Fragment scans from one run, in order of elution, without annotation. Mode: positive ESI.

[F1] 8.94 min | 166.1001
[84.039:5.4] [123.089:6.1] [124.085:60.4] [125.079:6.2] [131.069:3.1] [149.092:2.8] [150.065:3.4] [152.965:2.8] [166.097:100.0]

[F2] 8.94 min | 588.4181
[81.030:26.9] [99.079:33.6] [103.071:22.4] [117.089:100.0] [137.104:20.9] [151.085:42.5] [152.010:27.6] [175.132:21.6] [186.126:21.6] [204.154:23.1] [275.058:24.6] [302.209:67.2] [305.874:29.9] [366.263:23.9] [438.794:22.4] [467.310:23.9] [531.294:25.4] [585.478:38.1]

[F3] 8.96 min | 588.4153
[115.069:31.7] [152.105:28.9] [175.128:50.0] [190.903:30.8] [215.143:50.0] [228.817:29.8] [244.162:100.0] [267.177:27.9] [303.704:28.9] [310.306:67.3] [319.113:24.0] [438.299:33.6] [495.326:25.0] [541.402:25.0] [578.287:31.7] [582.742:26.0] [585.471:36.5] [586.470:47.1]

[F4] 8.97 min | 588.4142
[117.091:100.0] [157.106:53.3] [244.162:29.0] [248.862:26.2] [267.175:76.6] [278.276:27.1] [302.202:55.1] [306.204:26.2] [327.136:26.2] [331.217:32.7] [385.976:28.0] [409.284:29.9] [438.277:26.2] [475.191:35.5] [520.961:29.9] [561.386:32.7] [584.915:29.9] [585.076:34.6]

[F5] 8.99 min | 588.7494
[81.030:61.2] [108.084:37.5] [117.094:100.0] [175.136:56.3] [215.137:50.0] [230.157:38.8] [244.168:38.8] [247.828:90.0] [267.182:41.3] [273.194:56.3] [291.216:67.5] [329.189:42.5] [334.243:41.3] [445.279:38.8] [526.712:38.8] [568.222:56.3] [585.483:38.8] [586.453:52.5]

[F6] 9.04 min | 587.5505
[80.948:8.6] [115.075:7.4] [117.089:23.5] [154.011:10.3] [156.100:9.8] [186.123:7.7] [194.083:8.2] [195.012:7.0] [228.902:7.9] [273.190:13.2] [308.143:10.3] [485.316:7.9] [539.227:9.4] [558.987:7.2] [584.441:13.2] [585.463:14.9] [586.034:9.4] [587.554:100.0]

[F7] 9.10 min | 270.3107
[131.057:4.7] [131.086:4.5] [185.067:5.3] [186.069:4.0] [202.896:3.0] [204.159:4.2] [226.098:3.8] [228.113:4.2] [230.133:4.7] [242.130:3.0] [251.187:7.7] [270.313:100.0]

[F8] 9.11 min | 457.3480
[80.947:7.6] [112.118:10.4] [121.022:5.8] [172.007:7.6] [190.904:11.0] [243.122:8.5] [259.161:6.1] [290.117:11.0] [308.838:4.9] [436.428:6.4] [455.261:8.8] [455.334:10.1] [457.342:100.0]

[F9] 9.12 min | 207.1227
[124.087:11.3] [148.082:22.0] [149.060:5.2] [149.090:6.1] [150.064:6.6] [165.114:56.7] [166.099:28.7] [178.108:6.1] [189.069:6.3] [207.121:100.0]

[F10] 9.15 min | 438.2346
[98.983:100.0] [116.993:4.8] [438.232:6.7]

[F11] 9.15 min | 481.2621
[82.036:2.5] [98.983:9.5] [100.987:2.8] [116.995:1.9] [123.049:2.0] [184.884:3.2] [227.218:2.9] [243.243:3.3] [251.272:2.1] [258.104:2.1] [282.278:8.6] [291.159:2.7] [300.690:3.0] [311.137:2.5] [367.794:2.1] [393.158:3.5] [479.318:14.6] [481.260:100.0]

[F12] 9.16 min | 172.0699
[85.039:7.7] [111.054:6.5] [130.059:100.0] [131.118:9.0] [172.069:37.0]

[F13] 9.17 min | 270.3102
[85.100:8.1] [127.145:6.9] [139.083:6.0] [148.005:6.9] [179.028:6.9] [188.081:6.9] [208.074:5.4] [216.142:8.4] [230.134:5.7] [231.075:6.0] [231.119:4.8] [259.006:4.8] [270.313:100.0]

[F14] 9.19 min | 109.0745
[93.055:7.6] [107.060:10.9] [109.075:100.0]

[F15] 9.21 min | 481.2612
[87.044:4.0] [98.980:3.5] [144.071:2.5] [157.027:2.5] [175.134:2.7] [329.700:5.0] [371.232:3.1] [393.210:6.2] [400.163:2.4] [425.266:2.4] [428.770:3.0] [432.968:2.8] [444.700:4.6] [479.131:4.8] [479.282:2.8] [479.322:19.2] [479.437:2.7] [481.261:100.0]

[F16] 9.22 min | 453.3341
[93.068:3.0] [98.983:4.3] [141.127:2.6] [163.093:2.6] [184.882:2.7] [187.035:62.9] [188.039:6.9] [205.044:3.2] [225.104:2.7] [268.818:2.8] [269.819:3.1] [284.813:4.4] [285.810:3.0] [286.992:3.0] [289.152:3.0] [451.220:9.3] [451.350:2.7] [453.332:100.0]

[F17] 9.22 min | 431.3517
[98.954:7.0] [98.982:100.0] [115.029:9.7] [151.074:19.3] [152.074:7.0] [162.879:6.3] [167.071:14.5] [178.095:6.3] [189.088:8.7] [228.978:8.7] [235.870:10.9] [267.170:9.2] [376.293:6.3] [389.320:6.3] [415.258:15.7] [429.270:12.6] [429.340:7.7] [431.347:57.5]

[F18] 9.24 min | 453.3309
[89.058:5.5] [90.982:11.5] [98.984:12.0] [117.086:6.8] [131.106:6.8] [171.907:4.7] [175.001:8.4] [187.035:60.0] [188.036:6.0] [190.902:6.5] [204.093:7.3] [277.896:5.5] [302.812:5.0] [385.177:6.3] [451.213:10.7] [451.246:13.1] [451.427:5.2] [453.336:100.0]

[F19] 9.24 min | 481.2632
[98.984:3.4] [124.935:3.7] [168.035:3.3] [183.111:3.2] [211.044:3.0] [228.267:3.1] [243.238:3.0] [243.278:4.0] [268.174:2.6] [303.094:3.9] [319.216:2.5] [332.207:3.2] [424.039:3.1] [436.370:3.2] [473.279:2.6] [476.294:2.6] [479.325:7.2] [481.259:100.0]

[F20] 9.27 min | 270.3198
[85.097:86.9] [99.117:73.7] [112.116:60.5] [149.110:47.4] [166.163:76.3] [170.097:100.0] [171.043:63.2] [175.062:52.6] [186.073:57.9] [228.225:76.3] [230.145:79.0] [253.148:42.1]

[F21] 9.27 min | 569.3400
[141.146:4.2] [264.255:4.4] [271.278:4.2] [281.253:4.3] [281.296:5.5] [282.277:44.8] [283.281:50.6] [284.286:6.1] [299.304:8.5] [300.314:6.7] [309.324:7.0] [310.313:58.3] [311.312:58.8] [327.339:5.6] [328.340:5.7] [565.556:6.8] [566.567:100.0] [567.577:35.2]

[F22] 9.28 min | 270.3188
[85.064:58.1] [138.168:54.5] [147.012:47.3] [163.146:36.4] [168.039:47.3] [193.088:61.8] [209.919:54.5] [229.063:36.4] [229.137:52.7] [230.139:100.0] [257.125:43.6]

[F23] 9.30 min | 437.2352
[85.101:3.9] [98.983:100.0] [116.994:5.1] [437.236:38.8]

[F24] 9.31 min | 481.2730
[80.946:15.0] [139.072:17.7] [170.019:17.7] [175.139:15.6] [212.048:35.4] [228.229:19.0] [254.025:19.7] [257.106:16.3] [259.822:26.5] [311.126:29.3] [313.058:15.6] [376.337:17.0] [378.113:18.4] [454.472:15.6] [464.431:17.0] [471.662:22.5] [479.330:100.0] [479.762:15.6]

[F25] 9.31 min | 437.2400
[98.983:100.0] [116.993:4.9] [267.174:5.4] [437.235:40.8]

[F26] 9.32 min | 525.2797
[89.057:19.7] [107.968:19.7] [169.040:28.2] [187.081:17.6] [190.899:100.0] [191.909:45.8] [220.988:17.6] [255.079:18.3] [265.066:21.1] [291.836:18.3] [325.096:14.8] [335.123:19.0] [359.805:16.9] [405.222:21.1] [460.772:24.7] [497.834:16.9] [522.595:50.0] [523.595:50.7]

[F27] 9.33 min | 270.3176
[101.072:6.5] [152.006:5.0] [184.983:5.6] [230.144:14.4] [236.090:4.1] [239.093:5.2] [268.264:6.5] [270.314:100.0]

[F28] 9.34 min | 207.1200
[83.058:12.3] [123.042:3.0] [124.090:3.8] [136.086:4.7] [148.084:17.0] [149.065:3.9] [149.086:6.2] [150.039:3.9] [150.066:9.3] [152.123:5.4] [164.072:3.0] [164.113:3.3] [165.112:71.1] [166.096:24.0] [167.102:2.7] [178.074:4.7] [189.115:6.2] [207.122:100.0]

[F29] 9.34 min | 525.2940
[89.059:58.4] [117.068:16.1] [151.010:19.7] [157.119:15.3] [162.099:16.8] [188.902:22.6] [190.904:100.0] [202.870:17.5] [209.924:22.6] [255.086:13.1] [270.285:16.1] [295.902:13.9] [443.005:16.8] [465.248:27.7] [522.526:13.9] [522.597:50.4] [523.334:29.2] [523.518:16.1]

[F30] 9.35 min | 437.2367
[98.982:100.0] [116.992:6.7] [437.237:42.6]

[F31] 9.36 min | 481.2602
[86.094:3.4] [109.104:3.6] [143.082:3.2] [157.102:4.1] [208.104:3.5] [242.215:2.6] [261.888:2.5] [316.192:3.7] [316.845:2.6] [409.477:3.7] [410.990:3.4] [465.381:5.4] [473.058:3.0] [479.163:3.6] [479.230:5.3] [479.263:3.8] [479.323:20.7] [481.262:100.0]

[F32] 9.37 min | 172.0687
[111.051:5.0] [113.111:7.6] [116.045:5.4] [124.918:7.2] [130.060:100.0] [131.064:5.2] [172.068:65.3]

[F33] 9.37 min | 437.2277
[98.983:100.0] [116.994:3.9]

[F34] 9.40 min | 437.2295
[98.983:100.0] [116.992:5.5] [267.169:6.0] [437.234:74.2]

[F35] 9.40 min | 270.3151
[85.101:5.1] [101.069:5.0] [105.001:3.7] [111.041:3.7] [124.085:5.0] [152.006:4.5] [169.121:4.0] [183.195:3.4] [184.873:2.9] [211.196:4.3] [224.034:2.6] [227.247:5.1] [230.145:3.8] [242.101:2.9] [251.208:3.4] [254.164:2.6] [270.313:100.0]

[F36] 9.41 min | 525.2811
[85.098:4.0] [93.068:3.3] [123.051:3.4] [177.107:3.9] [190.903:31.6] [191.897:4.3] [192.068:3.7] [208.910:6.8] [233.178:4.6] [360.297:3.0] [383.976:4.3] [443.805:3.3] [481.798:5.0] [522.594:5.1] [523.279:3.4] [523.475:4.0] [523.593:7.6] [525.287:100.0]

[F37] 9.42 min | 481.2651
[98.983:2.6] [111.116:2.5] [148.047:3.6] [162.901:2.3] [191.892:2.4] [241.136:2.5] [287.129:2.9] [316.852:3.7] [336.337:3.7] [343.204:3.0] [353.187:2.4] [397.214:3.1] [465.424:3.3] [479.126:2.6] [479.264:2.9] [479.319:28.5] [479.748:3.8] [481.261:100.0]

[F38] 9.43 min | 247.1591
[124.086:100.0] [125.090:4.3] [148.085:7.8] [176.106:3.7] [189.112:3.0] [206.140:11.8]

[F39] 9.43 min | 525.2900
[89.058:3.3] [91.071:3.3] [133.094:4.5] [188.905:3.6] [190.901:30.6] [192.910:3.0] [208.911:4.4] [284.807:2.9] [297.129:3.5] [313.189:3.3] [315.800:3.6] [320.972:2.8] [359.145:2.8] [448.410:3.8] [480.326:3.5] [522.597:10.8] [523.302:8.6] [525.288:100.0]

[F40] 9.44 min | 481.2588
[89.058:2.4] [98.983:2.2] [151.077:2.6] [156.012:2.4] [191.017:3.2] [228.237:2.6] [256.263:3.0] [283.173:4.1] [284.814:2.4] [310.969:2.2] [326.336:2.8] [389.183:2.5] [423.116:3.5] [478.316:2.6] [479.207:3.9] [479.245:3.4] [479.324:17.0] [481.262:100.0]

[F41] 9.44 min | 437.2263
[98.983:100.0] [116.994:4.3] [267.174:3.7]

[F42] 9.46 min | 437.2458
[98.983:100.0] [267.169:8.7]

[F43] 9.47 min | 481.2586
[80.948:4.0] [115.075:2.2] [133.085:1.7] [160.033:1.9] [163.000:1.8] [184.899:3.1] [200.195:1.8] [251.156:2.2] [256.259:3.0] [311.129:2.9] [379.957:2.0] [414.847:2.4] [417.365:1.8] [477.558:1.8] [478.537:1.9] [479.263:3.1] [479.322:25.8] [481.261:100.0]

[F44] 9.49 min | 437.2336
[80.972:3.1] [98.983:100.0] [437.234:83.0]

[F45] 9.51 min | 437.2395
[98.983:100.0] [116.993:4.9] [267.166:5.0] [437.235:83.0]

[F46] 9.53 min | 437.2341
[98.983:75.5] [100.988:3.9] [116.990:7.5] [267.164:3.1] [385.825:2.4] [437.235:100.0]

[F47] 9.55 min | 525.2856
[151.113:2.1] [188.908:3.8] [190.059:2.1] [190.899:15.1] [197.081:2.3] [222.968:2.1] [227.120:2.4] [282.242:2.0] [283.174:2.2] [357.141:2.8] [359.793:2.0] [409.015:3.3] [481.329:2.1] [517.288:3.0] [522.594:7.2] [523.289:4.0] [523.594:3.2] [525.284:100.0]

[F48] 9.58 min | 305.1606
[168.021:45.0] [169.046:30.0] [206.023:51.7] [212.242:50.0] [217.092:41.7] [218.933:45.0] [222.020:30.0] [303.139:100.0]

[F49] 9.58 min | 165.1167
[82.024:3.3] [83.059:15.4] [84.046:7.1] [110.069:3.9] [123.091:4.5] [124.086:100.0] [125.074:4.7] [138.130:3.6] [148.083:9.2] [165.113:45.7]

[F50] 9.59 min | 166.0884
[123.090:4.3] [124.085:100.0] [125.069:8.5] [148.086:10.5] [149.076:5.8]

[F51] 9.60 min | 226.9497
[90.975:100.0] [111.115:7.4] [158.010:5.0] [158.960:15.9] [181.145:6.2] [185.203:9.4] [186.100:6.8] [209.118:5.9] [211.103:4.7]

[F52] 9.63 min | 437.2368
[85.098:2.2] [98.983:70.5] [100.985:2.3] [116.988:2.7] [206.883:2.1] [249.111:2.3] [301.977:2.4] [379.209:2.1] [435.218:2.6] [437.236:100.0]

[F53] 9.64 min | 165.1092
[83.057:6.1] [84.042:17.7] [121.075:3.8] [124.085:100.0] [125.067:8.8] [125.905:3.4] [142.065:3.7] [147.094:4.0] [148.089:17.1] [165.113:55.1]

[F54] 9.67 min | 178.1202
[86.901:6.0] [91.052:5.5] [109.968:5.1] [119.050:26.4] [150.066:4.9] [178.123:100.0]

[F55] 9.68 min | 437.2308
[85.101:4.1] [98.982:77.1] [234.024:2.8] [437.234:100.0]

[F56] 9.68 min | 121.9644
[121.966:63.1] [122.068:94.7] [122.094:100.0]

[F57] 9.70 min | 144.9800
[88.047:6.5] [101.072:3.5] [103.050:3.5] [104.042:15.7] [121.965:100.0] [123.962:3.3] [129.027:4.7] [131.960:48.7] [144.980:52.7]

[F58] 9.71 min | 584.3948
[90.977:26.9] [168.034:34.4] [177.106:27.9] [216.921:25.8] [233.015:34.4] [235.154:27.9] [247.969:32.2] [248.855:24.7] [249.940:34.4] [256.002:25.8] [269.869:36.6] [306.037:26.9] [372.259:25.8] [468.981:31.2] [513.188:26.9] [531.589:52.7] [582.360:46.2] [584.389:100.0]

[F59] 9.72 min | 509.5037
[85.093:7.8] [149.097:8.1] [185.885:8.1] [226.229:10.2] [253.261:37.1] [254.250:86.8] [255.247:9.6] [271.270:25.8] [282.282:82.3] [283.281:12.3] [299.298:9.0] [310.313:10.8] [414.765:7.8] [416.179:7.8] [498.441:9.0] [507.327:10.2] [507.356:11.1] [509.508:100.0]

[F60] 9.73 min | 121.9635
[106.067:32.8] [121.964:100.0]

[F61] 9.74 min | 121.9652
[79.052:25.6] [82.064:19.7] [107.053:22.2] [121.965:100.0]

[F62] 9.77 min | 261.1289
[90.975:11.5] [105.071:3.8] [115.960:2.3] [139.088:2.7] [178.136:3.6] [201.072:2.8] [205.000:3.6] [205.123:3.2] [261.129:100.0]

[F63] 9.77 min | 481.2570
[80.947:6.8] [151.012:1.6] [156.098:2.0] [175.031:2.0] [219.117:2.0] [220.069:1.7] [242.291:1.6] [247.973:1.9] [284.812:1.9] [305.210:2.3] [334.994:2.5] [351.211:1.9] [364.887:1.9] [465.368:1.8] [467.357:1.9] [479.246:2.3] [479.325:41.8] [481.262:100.0]

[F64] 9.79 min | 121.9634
[79.054:16.4] [90.932:16.4] [105.067:14.7] [121.964:100.0]

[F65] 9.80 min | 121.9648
[80.050:49.1] [121.963:100.0]

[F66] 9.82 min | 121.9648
[83.059:18.7] [121.965:100.0]

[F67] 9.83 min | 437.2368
[87.040:1.4] [98.983:44.9] [116.990:3.1] [132.983:2.5] [151.094:1.4] [167.077:1.5] [195.126:1.5] [226.949:1.6] [234.016:1.4] [237.048:1.5] [298.978:1.9] [323.011:1.7] [369.999:1.7] [435.177:1.8] [437.234:100.0]

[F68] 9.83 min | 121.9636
[121.964:100.0] [122.070:46.1] [122.093:83.8]

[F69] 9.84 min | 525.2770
[90.974:30.8] [170.024:20.5] [190.897:100.0] [191.014:21.4] [192.902:17.1] [199.051:28.2] [203.178:21.4] [209.041:36.8] [264.992:19.7] [286.986:31.6] [291.823:28.2] [432.813:17.9] [488.008:23.9] [506.310:19.7] [521.200:18.8] [522.605:90.6] [523.292:30.8] [523.601:25.6]

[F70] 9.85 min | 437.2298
[85.100:2.5] [87.963:1.1] [98.982:29.8] [132.986:1.6] [152.008:1.1] [216.920:1.8] [239.151:2.4] [241.074:2.2] [258.003:1.4] [259.099:1.3] [267.172:1.4] [288.256:1.1] [290.183:1.1] [298.998:1.4] [301.155:2.2] [419.389:1.1] [435.219:1.2] [437.236:100.0]

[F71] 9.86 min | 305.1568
[80.946:3.2] [87.975:5.9] [91.051:13.0] [96.083:3.5] [135.003:3.6] [168.016:4.7] [168.035:5.1] [170.031:4.2] [190.019:6.5] [212.235:12.6] [215.994:3.8] [231.120:3.2] [246.110:4.8] [258.010:3.5] [264.977:5.6] [290.118:6.4] [303.144:8.2] [305.155:100.0]

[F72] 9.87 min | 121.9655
[105.071:18.4] [121.964:100.0]

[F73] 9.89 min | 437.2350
[87.979:1.2] [95.081:1.8] [98.983:40.1] [100.989:1.5] [104.023:1.6] [151.998:2.3] [179.065:1.2] [245.971:1.8] [254.157:2.6] [267.171:2.6] [268.960:1.4] [377.253:1.4] [378.407:1.2] [389.874:1.3] [390.946:1.4] [421.193:1.4] [437.235:100.0]

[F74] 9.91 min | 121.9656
[121.060:11.2] [121.963:56.7] [122.071:22.3] [122.096:100.0]

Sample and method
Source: Homo sapiens
Instrument: maXis impact HD
Sample: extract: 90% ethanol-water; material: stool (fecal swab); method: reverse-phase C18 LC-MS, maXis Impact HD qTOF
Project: American Gut Phase 1 - Metabolomics
Keywords: human, stool, fecal, metabolome
